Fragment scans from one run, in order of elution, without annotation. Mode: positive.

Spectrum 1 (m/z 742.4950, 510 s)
81.0332:70 99.0807:89 101.0947:72 117.0909:159 175.1330:107 186.1250:86 313.1989:79 429.3775:102 505.3363:77 563.3796:99 621.4243:104 719.5038:116 737.5067:100 739.4814:86 739.5764:93 740.0139:174 740.5215:174 742.4966:999

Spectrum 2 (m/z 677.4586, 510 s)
195.0988:37 309.2933:36 326.3108:33 337.1043:190 338.1045:86 365.1361:652 366.1353:116 367.1465:94 489.3597:54 505.3611:34 511.3897:42 538.5146:113 640.4755:36 673.5432:38 674.4826:69 675.4061:51 675.4739:204 677.4633:999

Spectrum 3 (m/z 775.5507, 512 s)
99.0807:253 101.0958:208 117.0899:999 157.1207:283 175.1340:897 184.0743:236 186.1234:329 215.1442:542 233.1746:506 244.1665:401 273.1870:542 291.2185:244 331.2236:259 389.2508:309 505.3351:395 563.3832:451 621.4246:244 773.5312:233

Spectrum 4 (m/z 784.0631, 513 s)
117.0910:370 244.1726:145 260.2365:312 389.2490:151 447.2940:164 505.3332:305 506.3423:126 563.3765:246 570.5220:126 588.5324:255 621.4207:333 622.4254:135 679.4542:158 737.5024:144 750.5858:291 780.4645:197 781.5891:242 784.0646:999

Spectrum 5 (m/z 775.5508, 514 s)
99.0799:236 101.0962:230 117.0904:999 157.1044:225 175.1328:678 186.1236:411 215.1459:539 233.1747:537 244.1662:639 273.1874:521 302.2091:320 389.2502:405 447.2894:344 505.3344:436 563.3790:383 621.4175:341 679.4578:243 737.5063:222

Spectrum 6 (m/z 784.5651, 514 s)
99.0799:155 117.0903:387 157.1231:173 175.1330:254 233.1773:192 273.1844:196 302.2086:222 331.2276:170 389.2523:298 447.2971:245 563.3792:283 564.3781:158 621.4189:336 679.4537:187 737.5023:184 750.5844:179 781.5864:301 784.5624:999

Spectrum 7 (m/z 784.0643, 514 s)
115.0756:123 117.0918:238 175.1321:206 215.1446:125 233.1741:120 273.1881:147 331.2237:125 389.2506:136 447.2934:177 505.3333:131 563.3731:231 621.4155:151 679.4587:128 776.0565:143 780.4655:160 781.5790:206 782.0865:121 784.0645:999

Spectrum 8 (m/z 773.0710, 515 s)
99.0800:460 115.0763:398 117.0901:999 175.1332:685 186.1235:742 215.1438:821 233.1762:589 244.1664:764 273.1869:679 302.2103:428 331.2291:314 389.2522:557 447.2917:710 505.3368:466 563.3755:506 621.4202:435 679.4568:366 737.5000:377

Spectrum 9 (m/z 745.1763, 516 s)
87.0426:120 99.0812:87 117.0906:186 157.1220:86 175.1311:91 325.2200:78 337.1023:72 363.9138:98 389.2604:91 447.2915:99 563.3906:98 621.4198:95 737.5031:119 741.4905:75 743.0049:74 743.1932:133 743.5253:335 745.1796:999

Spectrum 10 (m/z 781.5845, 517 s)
87.0446:315 117.0906:667 175.1332:608 186.1238:383 215.1448:473 233.1735:370 273.1860:713 302.2086:416 389.2538:636 447.2913:932 505.3347:662 563.3845:891 621.4189:769 679.4626:724 737.5066:513 776.5508:363 779.4562:999 781.5823:946

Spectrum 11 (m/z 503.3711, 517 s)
99.0818:51 147.9750:47 163.1043:42 176.1135:50 192.1084:46 219.0723:48 219.0981:92 249.1514:59 300.2643:44 304.1594:48 334.9735:50 363.1613:38 365.1277:38 461.3486:79 501.3555:161 501.4724:43 501.7604:43 503.3737:999

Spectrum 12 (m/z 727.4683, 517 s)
81.0302:87 87.0429:293 99.0801:87 108.0871:92 117.0910:433 137.1082:122 166.1266:94 173.1293:68 175.1335:255 215.1506:95 233.1770:100 253.8491:75 273.1868:81 505.3433:105 563.3792:65 724.9930:296 725.4955:322 727.4752:999

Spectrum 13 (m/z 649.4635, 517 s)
99.0802:33 117.0886:38 119.0856:26 145.0809:27 155.9285:28 175.1441:34 177.1186:24 195.1008:55 204.0363:33 329.2035:27 337.1051:999 338.1096:142 371.2439:26 634.4772:35 646.4295:219 646.9303:179 647.3279:30 647.4471:167

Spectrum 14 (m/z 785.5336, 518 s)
117.0903:101 175.1323:88 215.1467:80 244.1666:79 273.1851:83 389.2576:96 447.2982:115 448.2947:94 505.3322:196 506.3496:61 563.3752:112 621.4158:90 679.4606:91 737.5029:98 781.5812:65 783.0578:153 783.5634:202 785.5330:999

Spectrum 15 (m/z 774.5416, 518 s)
115.0746:419 117.0904:711 157.1222:249 175.1335:498 186.1246:534 215.1474:363 233.1759:411 244.1671:593 273.1862:340 302.2072:352 389.2565:281 447.2983:325 505.3338:281 563.3723:249 621.4149:287 771.5172:999 772.0235:721 772.5179:486

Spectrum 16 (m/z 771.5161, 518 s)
87.0450:187 99.0794:279 115.0763:337 117.0910:600 157.1216:184 175.1350:352 186.1251:341 215.1453:237 233.1743:225 244.1625:293 262.1936:187 447.2936:240 505.3379:236 563.3777:269 621.4177:294 679.4578:196 769.5516:334 771.5197:999

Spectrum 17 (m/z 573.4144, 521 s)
99.0839:43 157.0985:54 159.1184:49 261.1042:49 264.2701:64 277.1720:42 307.1853:47 315.1456:42 317.1732:863 318.1730:153 319.1925:54 337.0948:43 365.1354:56 552.5328:50 559.4864:51 570.4489:69 571.4113:135 573.4166:999

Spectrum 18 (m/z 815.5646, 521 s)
115.0779:21 117.0908:108 175.1314:42 233.1750:45 244.1676:30 273.1876:22 325.2192:21 447.2944:23 505.3357:28 563.3762:29 621.4205:24 622.4223:22 737.4989:23 804.5689:20 812.5971:21 813.0872:186 813.5841:262 815.5655:999

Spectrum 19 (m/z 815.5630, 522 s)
81.0322:21 99.0802:42 117.0900:46 175.1320:52 302.2084:20 331.2298:20 355.0298:42 389.2517:32 447.2903:36 505.3353:30 563.3735:27 679.4585:28 727.4288:42 811.5990:19 812.0807:27 813.0863:200 813.5858:258 815.5628:999

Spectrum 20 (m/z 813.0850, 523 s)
99.0815:166 117.0904:516 175.1337:164 186.1243:184 233.1772:280 355.0262:224 389.2563:216 447.2939:253 505.3355:339 563.3752:284 621.4177:224 679.4600:234 737.4984:178 795.5402:201 809.4702:293 809.5634:181 810.5992:170 813.0872:999

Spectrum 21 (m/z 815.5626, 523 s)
99.0814:20 117.0900:39 175.1328:34 233.1756:24 355.0296:44 360.2548:18 389.2548:23 447.2919:24 505.3332:37 563.3776:37 621.4180:18 679.4690:29 727.4271:31 737.4919:19 805.0739:27 813.0842:185 813.5846:163 815.5639:999

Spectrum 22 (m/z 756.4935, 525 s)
87.0434:223 99.0784:31 117.0894:44 200.1184:42 203.1245:44 233.1718:36 258.1645:37 261.1711:43 338.1017:38 359.2063:32 591.3765:34 733.4810:71 733.9952:65 753.5784:47 754.0159:370 754.4472:46 754.5164:328 756.4945:999

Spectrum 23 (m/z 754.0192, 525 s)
87.0445:925 157.1208:117 200.1214:136 244.1740:134 267.1730:117 316.2041:154 337.1028:321 475.2938:115 501.2957:123 517.3897:411 733.4911:220 733.9860:148 750.4992:154 750.5689:132 751.5554:668 752.0363:259 752.4874:130 754.0139:999

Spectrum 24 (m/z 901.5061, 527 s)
87.0441:80 101.0728:80 635.3380:174 814.5486:93 815.0599:152 815.5598:799 816.0679:781 816.5679:605 817.0670:212 845.4421:75 897.5780:96 897.6425:123 898.6523:112 899.0808:62 899.5786:100 899.6111:113 899.6783:75 901.5053:999

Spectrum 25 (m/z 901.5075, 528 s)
87.0424:59 101.0714:75 635.3473:149 636.3546:62 800.5455:58 815.0423:75 815.5640:725 816.0630:692 816.5672:433 817.0606:206 817.5643:57 845.4592:66 897.5591:61 897.6296:87 898.6520:112 899.5757:80 899.6398:152 901.5017:999

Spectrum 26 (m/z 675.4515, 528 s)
87.0420:74 99.0829:117 111.1181:72 157.1244:76 235.1641:97 299.2582:168 337.1068:650 357.2829:170 365.0809:96 365.1371:999 366.1372:109 391.2479:72 425.3804:71 631.4078:105 672.5026:174 672.9682:354 673.4724:550 675.4547:756

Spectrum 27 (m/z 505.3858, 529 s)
137.0948:37 194.2150:48 209.1192:40 233.1541:36 249.2572:39 339.1089:40 365.1011:31 365.1340:27 370.3282:31 384.1061:32 405.0518:28 458.2849:53 458.3550:28 503.2853:181 503.3665:113 503.4374:34 503.4712:51 505.3857:999

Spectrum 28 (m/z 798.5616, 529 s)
87.0448:513 99.0797:500 101.0948:283 115.0751:748 117.0902:999 157.1193:640 175.1312:689 204.1582:422 233.1740:824 389.2513:251 447.2917:334 505.3351:534 563.3780:310 778.0367:325 795.4961:351 795.5542:566 796.5728:441 798.5582:686

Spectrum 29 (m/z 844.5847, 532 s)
99.0822:36 101.0695:28 117.0907:56 175.1348:75 390.2570:29 447.2957:36 505.3427:48 795.5671:28 816.1008:29 840.6304:35 841.0991:43 841.2401:32 841.5671:160 841.9159:33 842.1040:183 842.2346:33 842.6017:228 844.5818:999

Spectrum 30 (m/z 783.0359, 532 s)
87.0429:841 115.0730:161 117.0902:316 157.1213:109 175.1348:163 200.1219:168 203.1285:156 233.1749:148 337.1040:143 355.2393:106 417.2449:124 762.5049:262 763.0150:109 779.4485:160 779.5187:282 780.5683:329 781.0722:295 783.0397:999

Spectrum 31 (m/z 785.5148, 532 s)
87.0438:177 200.1222:76 203.1247:46 229.1411:56 258.1642:49 287.1817:30 291.2157:24 316.2019:24 417.2505:26 475.2890:23 762.5117:48 763.0131:73 765.4929:24 781.5833:34 782.5600:28 783.0392:315 783.5408:416 785.5152:999

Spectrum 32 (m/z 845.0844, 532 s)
81.0310:28 117.0895:43 175.1331:25 233.1731:31 365.1438:31 505.3296:25 563.3629:27 679.4576:31 737.5014:33 795.5387:26 834.0999:34 840.8965:27 841.5782:97 841.9196:58 842.1061:204 842.6032:186 843.1061:94 845.0826:999

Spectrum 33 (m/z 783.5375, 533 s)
87.0439:699 115.0745:45 145.0882:52 175.1324:100 200.1219:48 203.1323:99 503.2955:46 762.5178:212 763.0170:181 763.5219:69 779.4772:91 780.0111:61 780.4542:122 780.5319:99 780.5574:101 781.0869:70 781.5492:162 783.5433:999

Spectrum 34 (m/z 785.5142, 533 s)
81.0317:26 87.0428:175 117.0888:29 145.0855:21 200.1243:69 203.1298:25 258.1642:31 287.1797:28 445.2251:26 475.2901:29 740.0150:20 762.5127:66 763.0097:49 781.5587:23 782.5209:23 783.0398:348 783.5359:320 785.5151:999

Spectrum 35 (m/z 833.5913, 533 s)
81.0304:256 99.0789:264 117.0899:816 157.1216:271 175.1317:999 186.1266:419 215.1445:621 233.1756:445 244.1653:335 273.1878:676 331.2309:274 389.2522:254 447.2934:463 505.3320:464 563.3802:336 679.4582:263 830.6423:263 831.5996:269

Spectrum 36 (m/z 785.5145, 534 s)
87.0442:230 175.1303:36 203.1217:23 287.1922:28 316.2014:34 333.1692:23 445.2278:27 501.2835:29 533.3348:42 631.4027:25 762.5176:76 763.0234:42 781.5813:38 782.5747:44 782.8761:25 783.0364:261 783.5416:293 785.5186:999

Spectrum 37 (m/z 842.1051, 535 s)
117.0903:253 175.1327:234 233.1741:160 273.1838:137 302.2090:96 331.2335:92 389.2558:142 447.2943:152 505.3346:183 563.3776:317 621.4200:197 679.4583:260 737.5062:159 795.5454:105 834.0892:95 839.5696:106 839.6211:154 842.1080:999

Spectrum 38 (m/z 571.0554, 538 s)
81.0337:39 87.0436:43 117.0908:34 157.1254:45 186.1259:46 215.1421:47 233.1760:42 247.8249:38 284.2820:58 310.3122:51 311.3120:71 312.3147:42 389.2534:37 438.3022:36 561.3600:42 567.5767:79 568.5785:73 571.0535:999

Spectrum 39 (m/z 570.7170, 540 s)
81.0306:73 209.1378:44 248.1617:59 281.2950:49 282.2790:102 283.2836:180 284.2823:142 300.3098:94 310.3104:168 311.3157:246 312.3181:129 315.1615:60 317.1732:48 351.2307:53 563.3837:50 567.5754:428 568.5650:156 570.7203:999

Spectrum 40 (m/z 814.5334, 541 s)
81.0313:37 87.0440:199 117.0906:93 157.1183:41 175.1329:32 200.1214:71 203.1279:48 229.1423:95 233.1749:47 291.2167:35 591.3799:37 764.1814:33 791.5272:55 792.0322:41 811.5847:59 812.0614:299 812.5590:277 814.5376:999

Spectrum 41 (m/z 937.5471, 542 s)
337.1016:31 693.3423:28 751.3492:58 752.3478:23 765.5720:42 779.4164:30 780.3773:23 807.4157:90 808.4258:30 879.4802:23 880.2709:41 881.4897:97 933.6675:23 934.6557:27 935.3998:31 935.5352:453 935.6522:33 937.5499:999

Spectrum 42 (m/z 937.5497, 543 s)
251.1257:34 337.0995:16 395.0267:21 649.2872:16 677.2989:17 751.3471:41 752.3512:25 779.4218:25 807.4155:59 808.4363:16 842.5057:31 881.3651:16 881.4921:44 882.4954:24 933.6671:21 935.4016:20 935.5352:360 937.5512:999

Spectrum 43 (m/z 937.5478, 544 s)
251.1290:12 395.0277:24 396.0282:12 677.2750:14 695.2859:12 751.3503:30 779.4338:13 807.4099:61 808.4089:30 825.4224:12 842.4869:19 881.4830:43 933.6204:14 933.6722:14 934.6454:13 935.5363:170 935.6808:12 937.5492:999

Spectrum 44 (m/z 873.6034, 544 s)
157.1208:32 175.1329:56 273.1892:33 447.2973:41 505.3311:32 533.2520:110 534.2595:34 563.3785:44 592.2691:96 593.2781:288 594.2789:124 737.5028:30 795.5457:39 853.5729:37 870.5941:30 871.1262:169 871.5770:323 873.6042:999

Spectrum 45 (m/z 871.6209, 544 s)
117.0908:212 175.1326:220 233.1729:122 447.2964:211 459.2198:150 505.3395:208 533.2554:492 534.2570:196 563.3786:250 592.2661:398 593.2761:999 594.2748:447 621.4184:152 679.4571:127 795.5413:124 868.6525:180 869.1546:168 869.5580:140

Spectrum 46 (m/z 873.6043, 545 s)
117.0921:33 175.1321:38 244.1663:28 331.2267:22 505.3381:27 533.2583:75 592.2691:40 593.2756:85 594.2751:39 621.4214:23 737.4990:24 795.5426:24 870.1192:33 870.6008:39 871.1272:220 871.5762:258 871.6156:210 873.6022:999

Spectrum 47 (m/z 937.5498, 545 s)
365.1369:22 395.0390:20 396.0212:21 677.2800:19 696.2958:23 751.3466:57 752.3530:28 765.5696:32 766.5515:25 779.4261:37 807.4122:84 808.4184:36 825.4148:20 881.4832:38 882.4952:34 933.6725:20 935.5375:110 937.5499:999

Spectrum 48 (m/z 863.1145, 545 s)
87.0424:333 115.0761:378 117.0907:944 157.1221:499 175.1326:999 186.1253:288 215.1441:443 233.1750:552 244.1637:372 273.1833:470 389.2538:364 447.2936:557 505.3344:537 563.3755:460 621.4175:525 679.4604:516 737.5052:321 795.5530:337

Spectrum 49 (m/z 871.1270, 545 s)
117.0905:212 175.1321:191 389.2531:152 447.2908:218 505.3318:149 533.2573:467 534.2615:136 563.3779:210 592.2654:215 593.2733:999 594.2801:321 621.4187:218 679.4652:214 737.5071:183 795.5449:148 853.5876:135 869.1475:138 871.1268:956

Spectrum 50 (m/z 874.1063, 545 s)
117.0902:38 175.1344:25 389.2526:24 447.2926:32 505.3382:25 533.2537:43 563.3732:24 593.2742:73 594.2836:28 621.4171:26 679.4612:37 737.4991:28 871.1271:269 871.5823:188 871.6219:268 872.1304:136 872.5877:222 874.1060:999

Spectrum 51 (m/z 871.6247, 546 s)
117.0925:116 157.1214:113 389.2541:182 447.2920:207 505.3328:177 533.2559:374 534.2574:140 563.3738:260 592.2661:167 593.2769:466 594.2757:122 621.4189:185 679.4611:168 737.4970:167 795.5438:215 869.1496:111 870.1201:140 871.6268:999

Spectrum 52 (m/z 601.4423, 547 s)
133.1003:23 175.1284:24 249.1439:27 307.1818:23 316.1594:26 317.1113:24 317.1725:999 318.1733:219 319.1789:84 343.2339:35 365.1343:27 411.3579:41 413.3915:31 598.4539:39 599.3832:22 599.4316:67 599.4812:32 601.4430:950

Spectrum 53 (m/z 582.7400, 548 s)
81.0314:750 99.0792:353 115.0743:344 117.0890:466 175.1338:999 186.1258:518 215.1442:479 228.8202:282 233.1737:477 244.1656:468 247.8281:879 267.1755:301 273.1900:638 389.2501:427 409.2695:502 438.2897:420 447.2923:509 505.3332:493

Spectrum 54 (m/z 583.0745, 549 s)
81.0321:628 87.0412:501 101.0968:537 117.0895:836 186.1235:525 215.1418:442 233.1760:409 244.1682:617 247.8282:833 273.1873:854 302.2087:539 331.2140:640 371.2448:474 380.2431:442 409.2682:486 447.2967:999 505.3361:664 563.3846:477

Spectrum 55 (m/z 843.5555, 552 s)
87.0436:138 117.0898:36 157.1202:31 200.1215:28 203.1297:44 229.1420:49 258.1629:49 287.1788:24 345.2277:26 820.5532:67 821.0551:50 839.9276:37 840.6019:31 840.9271:26 841.0784:395 841.5807:387 841.9119:70 843.5595:999

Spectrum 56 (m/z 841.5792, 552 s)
87.0439:383 99.0795:129 117.0921:78 175.1328:81 233.1724:101 261.1759:70 475.2898:85 649.4256:67 768.5309:65 791.5349:73 820.5562:251 821.0644:136 821.5484:93 837.6097:92 838.6069:116 839.1099:120 839.6177:177 841.5805:999

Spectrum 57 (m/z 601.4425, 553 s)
81.0305:45 81.0690:29 117.0907:34 133.1019:33 243.1345:41 283.2373:61 301.2581:49 315.1483:44 317.1711:999 318.1746:91 319.1873:133 411.3610:322 412.3675:90 413.3649:31 562.5504:29 598.4462:42 599.4386:118 601.4426:771

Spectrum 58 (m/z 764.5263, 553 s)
81.0321:79 87.0431:51 99.0805:92 117.0901:127 175.1355:71 233.1769:81 337.1012:49 409.2667:57 438.2927:56 467.8123:49 525.3513:67 612.4153:58 621.4218:52 679.4563:58 762.5334:193 762.8758:273 763.0178:148 764.5289:999

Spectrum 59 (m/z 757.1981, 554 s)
99.0808:835 117.0912:970 157.1207:739 175.1329:986 233.1784:821 389.2505:774 409.2660:864 438.2854:872 447.2932:999 467.3062:766 496.3345:766 505.3316:705 525.3514:665 563.3761:970 621.4155:662 679.4644:814 737.5082:753 755.5543:660

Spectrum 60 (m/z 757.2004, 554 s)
87.0452:455 99.0797:862 117.0905:999 157.1218:556 175.1337:571 267.1807:418 305.8741:552 380.2435:597 409.2749:387 438.2878:685 447.2965:579 467.3116:506 496.3297:573 505.3357:544 525.3547:464 554.3731:638 679.4653:527 737.5013:592

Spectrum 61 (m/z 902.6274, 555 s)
117.0895:33 244.1684:44 389.2644:46 505.3311:35 563.3674:40 679.4651:56 734.5450:78 735.5369:38 737.4930:46 795.5373:30 898.6790:62 899.1289:37 899.5696:29 899.6776:144 900.1442:190 900.5635:48 900.6531:156 902.6296:999

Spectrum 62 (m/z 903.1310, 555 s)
117.0924:45 175.1353:41 389.2502:27 447.2948:25 563.3730:31 621.4172:32 679.4626:47 734.5378:57 737.5117:34 899.1310:27 899.6241:66 899.6830:70 900.1469:173 900.6545:182 901.1488:94 901.4749:25 901.6240:258 903.1282:999

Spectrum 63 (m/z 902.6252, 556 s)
99.0798:22 117.0902:28 157.1227:21 175.1323:21 389.2537:31 505.3392:19 563.3777:27 621.4186:20 679.4643:35 734.5344:24 795.5496:24 892.1347:20 898.6678:19 899.1353:30 899.6443:43 900.1501:218 900.6498:240 902.6246:999

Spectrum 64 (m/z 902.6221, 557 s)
117.0906:32 175.1339:23 273.1834:15 389.2495:17 447.2958:27 505.3345:30 563.3757:18 621.4144:27 679.4642:21 737.5001:27 854.5787:15 898.6688:15 899.1437:18 899.6392:35 899.6783:30 900.1450:208 900.6482:239 902.6239:999

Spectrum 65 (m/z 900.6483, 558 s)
117.0904:205 175.1348:210 233.1753:128 389.2530:149 447.2924:256 505.3323:310 563.3763:350 621.4176:381 679.4556:300 680.4641:131 737.5084:169 795.5447:217 853.5834:202 897.6696:187 898.1727:133 898.6621:138 899.1429:160 900.6504:999

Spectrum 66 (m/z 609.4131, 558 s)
87.0442:42 99.0820:39 117.0913:87 175.1319:34 186.1222:58 244.1656:40 247.8301:33 267.1775:47 291.2143:36 302.2104:40 313.1978:31 325.2201:37 389.2513:43 447.2953:36 554.3810:34 563.3752:98 607.4478:33 609.4127:999

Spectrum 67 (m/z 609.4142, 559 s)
99.0811:58 117.0909:80 175.1332:76 186.1235:60 215.1481:49 247.8307:40 267.1783:30 273.1841:27 305.8757:27 325.2194:65 409.2670:38 447.2911:60 467.3110:33 496.3238:27 505.3444:36 506.3358:26 563.3768:34 609.4150:999

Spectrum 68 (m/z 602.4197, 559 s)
81.0320:976 99.0795:485 101.0958:402 115.0772:396 117.0900:686 175.1342:751 244.1656:502 247.8311:999 248.1673:479 273.1863:573 302.2090:561 389.2510:508 409.2676:405 409.7751:514 447.2964:765 467.3098:417 496.3296:561 505.3313:553

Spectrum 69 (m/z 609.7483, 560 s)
81.0298:42 99.0782:41 117.0906:86 186.1208:42 215.1470:57 247.8322:49 267.1778:46 273.1832:51 286.8566:33 389.2492:41 409.2704:35 438.2859:40 447.2952:50 448.3033:38 467.3151:40 505.3365:38 563.3757:59 609.7497:999

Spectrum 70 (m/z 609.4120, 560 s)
81.0313:33 99.0793:30 117.0903:61 157.1047:27 175.1312:26 186.1244:70 215.1427:38 244.1680:30 247.8302:45 267.1777:59 287.1943:29 305.8729:28 409.2701:28 411.3702:29 438.2920:26 447.2932:55 563.3709:33 609.4153:999

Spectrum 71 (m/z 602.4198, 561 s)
81.0308:957 115.0766:443 117.0907:999 175.1341:436 215.1463:672 233.1757:440 244.1643:669 247.8317:622 273.1854:605 302.2072:576 313.1960:521 389.2519:603 409.2697:497 438.2860:726 447.2954:930 467.3065:482 505.3383:861 599.4182:524

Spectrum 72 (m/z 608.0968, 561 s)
81.0303:782 87.0459:570 99.0796:547 117.0915:597 186.1241:700 215.1423:574 233.1741:515 247.8308:999 248.1664:547 267.1761:836 273.1866:696 325.2192:470 389.2507:470 447.2945:854 448.2946:755 467.3134:534 505.3315:773 563.3792:520

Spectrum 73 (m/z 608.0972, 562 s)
99.0802:402 117.0921:510 175.1368:510 186.1265:555 215.1441:562 233.1777:489 244.1681:500 247.8287:725 267.8467:423 273.1866:395 286.8568:402 331.2122:590 389.2540:999 447.2944:968 505.3382:427 563.3818:666 564.3778:395 605.3845:503

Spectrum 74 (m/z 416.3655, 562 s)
122.0729:15 123.0805:24 135.0796:12 150.0670:51 151.0753:486 152.0799:60 163.0728:18 164.0827:22 176.0826:12 177.0892:28 191.1049:57 205.1234:21 416.3659:999

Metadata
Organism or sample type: Homo sapiens
Instrument: maXis
Preparation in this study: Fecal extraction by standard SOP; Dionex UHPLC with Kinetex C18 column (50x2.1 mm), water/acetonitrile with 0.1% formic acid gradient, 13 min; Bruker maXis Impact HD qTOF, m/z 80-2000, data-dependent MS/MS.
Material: feces
Dataset: Danone fermentation study
Keywords: fecal, fermentation, fermented foods
